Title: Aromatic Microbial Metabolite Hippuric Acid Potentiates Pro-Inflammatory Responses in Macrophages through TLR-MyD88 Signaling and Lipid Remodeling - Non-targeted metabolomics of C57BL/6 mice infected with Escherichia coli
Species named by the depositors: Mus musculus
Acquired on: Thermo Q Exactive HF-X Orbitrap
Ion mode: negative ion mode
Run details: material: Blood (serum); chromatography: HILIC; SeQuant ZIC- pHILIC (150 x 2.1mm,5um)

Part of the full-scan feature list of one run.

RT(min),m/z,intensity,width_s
11.27,138.0196,5.5e6,4
11.27,96.9695,4.5e6,15
11.27,174.9611,1.5e6,13
11.27,156.9498,4.1e5,27
11.27,80.9650,2.2e5,4
11.27,193.0869,1.3e5,38
11.27,85.0124,1.2e5,93
11.27,879.3161,1.0e5,13
11.29,902.7596,4.9e5,49
11.29,900.7933,1.1e5,16
11.29,434.8174,9.3e4,42
11.31,176.9607,2.7e6,9
11.31,156.9427,4.6e5,19
11.31,174.9844,1.2e5,17
11.33,216.9341,2.7e5,29
11.33,98.9667,2.5e5,9
11.35,94.9902,1.7e6,6
11.36,174.9756,4.2e5,4
11.36,175.6324,2.2e5,30
11.36,625.8576,1.6e5,16
11.38,350.9082,3.2e5,10
11.38,901.7781,1.8e5,48
11.38,157.0504,1.1e5,18
11.38,154.0872,9.5e4,49
11.40,174.9381,5.0e5,17
11.40,174.9435,3.3e5,39
11.40,174.9993,1.5e5,30
11.42,115.0763,5.5e6,13
11.42,78.9590,3.7e6,9
11.42,73.0294,2.9e6,27
11.42,174.9704,2.7e5,8
11.42,966.7966,1.8e5,36
11.42,334.3403,1.2e5,42
11.44,176.9607,2.1e6,16
11.44,154.9656,1.0e6,35
11.44,350.9328,3.5e5,28
11.44,710.8355,2.2e5,46
11.44,113.0243,1.1e5,103
11.46,87.0451,3.7e6,9
11.46,351.9241,1.3e6,104
11.46,156.9423,3.7e5,21
11.46,156.9301,1.5e5,28
11.46,350.8666,1.3e5,51
11.46,441.1119,1.0e5,66
11.46,153.0387,9.9e4,25
11.46,350.9004,9.4e4,12
11.48,350.9079,3.7e5,39
11.48,131.7226,1.1e5,70
11.50,191.0197,1.8e6,11
11.50,80.9651,2.6e5,16
11.50,526.8948,1.5e5,8
11.51,219.1754,5.0e6,26
11.51,121.0294,4.7e6,6
11.51,129.0920,3.0e6,4
11.51,350.9725,9.7e4,53
11.51,537.8701,9.7e4,30
11.53,73.0295,2.6e6,4
11.53,94.9905,1.3e6,8
11.53,135.0815,1.5e5,93
11.53,274.8783,1.5e5,9
11.53,194.0822,1.2e5,16
11.57,87.0451,3.9e6,10
11.57,84.0090,2.8e6,20
11.57,612.7585,3.4e5,12
11.59,143.1076,5.4e6,10
11.59,726.7955,3.7e6,118
11.59,129.0920,2.6e6,5
11.59,358.9066,7.9e5,276
11.61,112.9855,6.9e5,421
11.61,99.0451,1.7e5,61
11.61,196.9150,1.4e5,23
11.61,814.7780,1.3e5,53
11.61,616.7601,1.2e5,8
11.61,174.8349,9.7e4,21
11.63,96.9696,3.1e6,14
11.63,73.0294,2.7e6,9
11.63,166.0511,3.7e5,360
11.63,305.8755,2.5e5,16
11.63,159.1025,1.1e5,74
11.63,614.7595,9.7e4,17
11.65,121.0294,4.7e6,25
11.65,78.9590,3.2e6,24
11.65,129.0920,2.8e6,8
11.65,84.0090,2.7e6,6
11.65,649.8047,1.6e5,14
11.65,105.9358,1.5e5,114
11.66,174.9610,1.0e6,42
11.66,174.9653,1.8e5,7
11.66,336.8323,1.2e5,16
11.68,317.8603,1.4e5,11
11.70,813.7957,2.5e5,54
11.72,157.1233,5.6e6,16
11.72,357.9101,2.3e5,177
11.72,174.9701,2.2e5,25
11.72,345.3176,2.1e5,20
11.72,432.3016,1.7e5,21
11.72,167.0349,9.2e4,70
11.74,171.1391,2.1e6,57
11.74,450.8756,1.5e5,32
11.74,325.8478,1.3e5,12
